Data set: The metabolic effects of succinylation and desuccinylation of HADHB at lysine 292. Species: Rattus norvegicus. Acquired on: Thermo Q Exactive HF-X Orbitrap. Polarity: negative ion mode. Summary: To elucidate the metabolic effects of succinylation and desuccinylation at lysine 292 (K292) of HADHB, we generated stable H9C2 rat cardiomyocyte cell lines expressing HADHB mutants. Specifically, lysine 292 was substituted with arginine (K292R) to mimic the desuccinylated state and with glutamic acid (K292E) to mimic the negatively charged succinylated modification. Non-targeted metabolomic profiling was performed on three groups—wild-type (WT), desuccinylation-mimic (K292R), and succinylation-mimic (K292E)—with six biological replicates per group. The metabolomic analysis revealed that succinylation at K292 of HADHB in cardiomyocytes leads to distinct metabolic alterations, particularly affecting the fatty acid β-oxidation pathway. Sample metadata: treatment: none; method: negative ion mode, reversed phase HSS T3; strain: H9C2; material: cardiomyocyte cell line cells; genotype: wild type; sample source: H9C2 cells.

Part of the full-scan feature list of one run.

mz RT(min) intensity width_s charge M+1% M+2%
113.0595 4.45 2.5e6 7 - - -
179.0342 4.45 1.5e6 11 - - -
245.1388 4.45 1.1e6 7 - - -
139.1116 4.45 1.1e6 8 - - -
195.0654 4.45 9.5e5 5 - - -
168.1022 4.45 8.5e5 5 - - -
193.0497 4.45 8.0e5 8 - - -
265.1058 4.45 8.0e5 7 - - -
152.0014 4.45 7.0e5 11 - - -
102.0185 4.45 7.0e5 15 - - -
213.1492 4.45 5.3e5 4 - - -
136.8616 4.45 5.2e5 7 - - -
365.1661 4.45 5.2e5 3 - - -
162.8924 4.45 5.0e5 9 - - -
267.0899 4.46 1.8e6 11 - - -
602.2015 4.46 1.7e6 5 - - -
133.0648 4.46 1.5e6 8 - - -
356.1267 4.46 1.4e6 10 - - -
196.0245 4.46 1.1e6 8 - - -
264.1275 4.46 9.8e5 4 - - -
241.1077 4.46 8.2e5 16 - - -
155.1067 4.46 7.6e5 14 - - -
294.1367 4.46 7.4e5 10 - - -
149.0235 4.46 5.5e5 13 - - -
201.0234 4.47 1.3e6 12 - - -
353.0092 4.47 7.7e5 5 - - -
285.1705 4.47 6.9e5 13 - - -
215.1287 4.47 6.8e5 15 - - -
144.9906 4.47 5.9e5 13 - - -
303.0896 4.47 5.2e5 8 - - -
156.0659 4.47 5.0e5 11 - - -
300.0255 4.48 1.1e6 4 - - -
124.0394 4.48 7.9e5 16 - - -
118.9258 4.48 7.8e5 16 - - -
294.4798 4.48 6.9e5 15 - - -
157.0128 4.48 5.9e5 4 - - -
402.0099 4.48 5.3e5 4 - - -
112.9981 4.48 5.1e5 13 - - -
295.1180 4.48 5.1e5 5 - - -
201.9561 4.48 4.9e5 4 - - -
255.1225 4.50 2.0e6 4 - - -
308.9573 4.50 1.1e6 8 - - -
180.9779 4.50 6.2e5 10 - - -
127.0688 4.50 5.0e5 4 - - -
139.0390 4.50 5.0e5 9 - - -
189.0182 4.50 4.9e5 4 - - -
305.0224 4.50 4.8e5 8 - - -
207.1053 4.51 6.0e6 4 - - -
208.0060 4.51 2.3e6 4 - - -
211.0967 4.51 1.4e6 12 - - -
132.9906 4.51 9.5e5 15 - - -
192.9575 4.51 8.4e5 8 - - -
172.1417 4.51 7.4e5 16 - - -
187.1328 4.51 5.7e5 8 - - -
524.2068 4.52 1.6e6 3 - - -
113.9879 4.52 7.0e5 16 - - -
114.0186 4.52 6.8e5 17 - - -
558.9008 4.52 5.1e5 5 - - -
142.0193 4.53 2.1e6 92 - - -
181.0858 4.53 1.1e6 10 - - -
273.0791 4.53 1.0e6 4 - - -
98.9547 4.53 6.9e5 9 - - -
130.0496 4.55 1.3e6 22 - - -
176.9349 4.55 8.3e5 12 - - -
102.0266 4.56 1.1e6 73 - - -
135.0299 4.57 2.7e6 302 - - -
207.9594 4.57 2.3e6 6 - - -
150.4836 4.57 2.0e6 5 - - -
149.5200 4.57 2.0e6 5 - - -
154.0134 4.57 1.8e6 4 - - -
305.0967 4.57 1.6e6 6 - - -
350.1080 4.57 1.6e6 42 - - -
483.1686 4.57 1.5e6 8 - - -
322.9931 4.57 1.5e6 5 - - -
269.9596 4.57 1.4e6 4 - - -
244.9844 4.57 1.3e6 15 - - -
148.9924 4.57 1.2e6 4 - - -
346.0560 4.57 1.1e6 8 - - -
251.0919 4.57 1.1e6 6 - - -
209.9569 4.57 1.0e6 4 - - -
108.0205 4.57 1.0e6 6 - - -
151.0099 4.57 9.0e5 6 - - -
191.0553 4.57 7.9e5 19 - - -
225.0073 4.58 5.7e6 5 - - -
305.0310 4.58 1.9e6 2 - - -
243.0612 4.58 1.3e6 14 - - -
301.0589 4.60 2.8e6 5 - - -
213.1125 4.61 2.5e6 9 - - -
299.0246 4.62 6.4e6 5 1 31 14
353.0123 4.62 1.0e6 11 - - -
241.1069 4.62 9.3e5 10 - - -
146.9820 4.62 9.3e5 34 - - -
112.9892 4.62 7.0e5 7 - - -
123.0077 4.62 6.5e5 28 - - -
132.9906 4.62 6.2e5 7 - - -
427.0230 4.62 5.2e5 6 - - -
333.2182 4.63 8.3e5 5 - - -
260.9755 4.63 5.9e5 4 - - -
181.1223 4.65 2.4e6 4 - - -
179.0701 4.65 7.4e5 7 - - -
